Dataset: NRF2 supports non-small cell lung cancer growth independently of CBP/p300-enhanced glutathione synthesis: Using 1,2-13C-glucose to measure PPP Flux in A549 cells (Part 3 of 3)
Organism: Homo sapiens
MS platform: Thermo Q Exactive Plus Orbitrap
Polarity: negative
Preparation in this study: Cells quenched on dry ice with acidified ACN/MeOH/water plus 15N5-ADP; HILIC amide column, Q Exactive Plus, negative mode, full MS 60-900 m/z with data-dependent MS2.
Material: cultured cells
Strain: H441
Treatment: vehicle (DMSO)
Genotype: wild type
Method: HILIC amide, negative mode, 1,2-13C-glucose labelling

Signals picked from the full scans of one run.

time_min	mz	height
4.68	492.823	9.2e5
4.68	560.831	9.1e5
4.68	496.806	8.9e5
4.68	266.905	8.7e5
4.68	218.932	8.6e5
4.68	322.848	8.3e5
4.68	491.805	7.0e5
4.68	751.719	7.0e5
4.68	806.674	5.8e5
4.68	338.892	4.4e5
4.68	438.836	3.6e5
4.68	71.418	3.5e5
4.69	280.921	4.6e6
4.69	434.864	4.5e6
4.69	503.815	3.6e6
4.69	549.799	3.2e6
4.69	467.837	3.0e6
4.69	527.817	2.9e6
4.69	318.877	2.8e6
4.69	609.779	2.5e6
4.69	593.763	2.4e6
4.69	554.823	2.2e6
4.69	516.826	2.2e6
4.69	426.857	1.8e6
4.69	448.839	1.7e6
4.69	544.858	1.7e6
4.69	740.729	1.6e6
4.69	574.785	1.6e6
4.69	696.765	1.6e6
4.69	658.768	1.4e6
4.69	288.887	1.3e6
4.69	669.758	1.3e6
4.69	418.849	1.2e6
4.69	691.740	1.2e6
4.69	174.946	1.2e6
4.69	636.785	1.2e6
4.69	647.776	1.1e6
4.69	186.938	1.1e6
4.69	404.875	1.0e6
4.69	729.737	9.8e5
4.69	724.713	8.0e5
4.69	369.861	6.5e5
4.69	470.904	6.5e5
4.69	532.841	5.8e5
4.69	360.874	5.7e5
4.69	196.950	5.6e5
4.69	254.926	5.6e5
4.69	154.927	4.7e5
4.69	302.903	4.2e6
4.69	538.808	4.0e6
4.69	560.790	3.9e6
4.69	391.843	3.6e6
4.69	418.891	3.6e6
4.69	571.781	3.4e6
4.69	664.733	3.3e6
4.69	587.796	3.2e6
4.69	340.859	3.2e6
4.69	582.772	2.8e6
4.69	242.965	2.8e6
4.69	421.853	2.7e6
4.69	429.840	2.6e6
4.69	454.868	2.2e6
4.69	680.749	1.6e6
4.69	604.754	1.4e6
4.69	473.803	1.4e6
4.69	702.731	1.0e6
4.69	784.692	1.0e6
4.69	565.815	1.0e6
4.69	656.747	9.8e5
4.69	674.783	9.5e5
4.69	625.794	9.2e5
4.69	425.836	8.2e5
4.69	414.845	7.9e5
4.69	80.962	7.2e5
4.69	667.779	7.0e5
4.69	412.883	7.0e5
4.69	480.814	6.6e5
4.69	707.755	6.4e5
4.69	559.832	6.4e5
4.69	322.918	5.6e5
4.69	296.895	5.2e5
4.69	567.777	4.9e5
4.69	464.858	4.8e5
4.69	458.851	4.5e5
4.69	556.786	4.2e5
4.69	568.798	4.1e5
4.70	511.801	4.4e6
4.70	533.783	3.6e6
4.70	473.845	3.1e6
4.70	284.916	2.8e6
4.70	514.805	2.3e6
4.70	544.816	1.9e6
4.70	653.743	1.7e6
4.70	362.841	1.7e6
4.70	585.776	1.4e6
4.70	366.919	1.1e6
4.70	431.826	9.9e5
4.70	768.718	8.8e5
4.70	686.715	8.7e5
4.70	442.817	7.7e5
4.70	675.724	7.5e5
4.70	735.704	7.3e5
4.70	466.838	7.2e5
4.70	299.935	7.2e5
4.70	634.764	6.8e5
4.70	713.722	6.4e5
4.70	403.921	4.9e5
4.70	158.925	4.8e5
4.70	432.844	5.0e6
4.70	443.835	2.1e6
4.70	596.809	2.0e6
4.70	708.781	1.5e6
4.70	746.737	9.7e5
4.70	645.755	9.2e5
4.70	324.885	8.3e5
4.70	477.829	8.1e5
4.70	548.799	7.7e5
4.70	563.794	7.3e5
4.70	604.795	6.7e5
4.70	536.830	5.8e5
4.70	537.808	5.2e5
4.70	381.939	5.0e5
4.70	314.048	4.7e5
4.71	525.838	3.3e6
4.71	328.880	2.9e6
4.71	648.843	2.6e6
4.71	410.883	2.6e6
4.71	402.833	2.4e6
4.71	555.807	2.2e6
4.71	495.869	2.2e6
4.71	261.979	2.2e6
4.71	626.777	2.2e6
4.71	388.901	1.4e6
4.71	686.799	1.3e6
4.71	577.872	1.2e6
4.71	547.862	1.1e6
4.71	470.821	1.0e6
4.71	618.833	9.5e5
4.71	447.860	6.9e5
4.71	443.877	6.9e5
4.71	488.862	6.0e5
4.71	161.957	4.9e5
4.71	463.858	4.7e5
4.71	566.840	4.9e6
4.71	790.784	8.9e5
4.71	328.963	5.9e5
4.71	678.812	5.3e5
4.71	321.917	5.0e5
4.71	228.949	4.5e5
4.71	719.813	4.0e5
4.72	342.979	3.6e6
4.72	599.896	2.4e6
4.72	536.871	2.3e6
4.72	558.894	1.9e6
4.72	588.865	1.5e6
4.72	607.841	1.3e6
4.72	629.865	1.3e6
4.72	681.899	1.0e6
4.72	517.893	9.5e5
4.72	711.868	9.1e5
4.72	262.980	8.6e5
4.72	465.900	8.1e5
4.72	592.888	7.7e5
4.72	551.887	6.4e5
4.72	611.431	3.4e5
4.72	432.948	4.6e6
4.72	140.960	2.5e6
4.72	670.909	2.1e6
4.72	492.886	2.1e6
4.72	730.846	1.2e6
4.72	640.898	1.2e6
4.72	574.889	1.2e6
4.72	752.911	1.0e6
4.72	670.867	8.7e5
4.72	692.890	6.9e5
4.72	656.893	6.3e5
4.72	127.046	5.4e5
4.72	521.918	5.3e5
4.72	126.995	4.9e5
4.72	603.921	4.8e5
4.72	170.043	4.4e5
4.72	741.837	4.1e5
4.72	171.027	3.4e5
4.72	179.037	3.0e5
4.72	514.952	2.4e6
4.72	569.927	2.4e6
4.72	610.930	2.1e6
4.72	528.926	2.0e6
4.72	547.903	1.1e6
4.72	539.958	9.2e5
4.72	703.923	8.7e5
4.72	621.919	7.1e5
4.72	662.921	6.9e5
4.72	529.427	5.6e5
4.72	774.894	5.4e5
4.72	95.980	5.3e5
4.72	666.946	5.0e5
4.72	559.396	4.8e5
4.72	194.988	4.8e5
4.72	570.428	4.6e5
